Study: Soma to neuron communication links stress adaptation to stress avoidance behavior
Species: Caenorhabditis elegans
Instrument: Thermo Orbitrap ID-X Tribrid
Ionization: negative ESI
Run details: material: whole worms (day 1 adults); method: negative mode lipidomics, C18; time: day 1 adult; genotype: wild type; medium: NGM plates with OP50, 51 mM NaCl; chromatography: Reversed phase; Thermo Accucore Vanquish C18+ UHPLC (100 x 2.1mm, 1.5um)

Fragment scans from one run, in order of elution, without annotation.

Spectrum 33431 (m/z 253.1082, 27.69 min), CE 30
85.7477:30; 91.5868:32; 92.3553:29; 108.2490:33; 167.4632:36;
209.1554:100

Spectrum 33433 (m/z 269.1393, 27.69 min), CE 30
90.9674:100

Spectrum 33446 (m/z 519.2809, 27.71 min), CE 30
59.0137:85; 61.9882:100; 87.0828:69; 132.1111:95; 153.8333:72;
233.1217:71

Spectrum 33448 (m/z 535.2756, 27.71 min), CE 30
59.0138:97; 81.8773:94; 100.9331:100; 161.1600:79

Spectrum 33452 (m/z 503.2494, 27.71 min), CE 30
58.5594:81; 59.0138:100; 61.4405:76; 78.4712:71; 81.5635:77;
88.2735:72; 90.8171:77; 125.4461:74; 158.9769:98; 423.6991:84

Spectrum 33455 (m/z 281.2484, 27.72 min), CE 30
78.0025:1; 150.1841:1; 170.8103:1; 231.1213:1; 281.2484:100

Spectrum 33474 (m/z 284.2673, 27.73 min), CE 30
53.9066:9; 59.0138:20; 214.1035:10; 284.2679:100

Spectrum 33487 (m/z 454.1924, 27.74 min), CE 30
61.9883:100; 70.7015:25; 93.7295:26; 101.1417:23; 128.3160:25;
381.1736:26; 438.4212:26

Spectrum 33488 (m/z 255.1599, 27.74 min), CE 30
173.0450:100; 255.1620:68

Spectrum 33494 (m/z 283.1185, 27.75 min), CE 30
201.0258:100

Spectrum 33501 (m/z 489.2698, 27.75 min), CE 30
59.0139:100; 61.9838:48; 61.9883:72; 91.1246:45; 97.0657:61;
100.9335:58; 259.0475:48; 466.3411:47

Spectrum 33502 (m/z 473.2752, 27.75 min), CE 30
58.8766:26; 59.0138:100; 71.7512:28; 87.0089:43; 94.1677:27;
122.7115:28; 211.1007:32
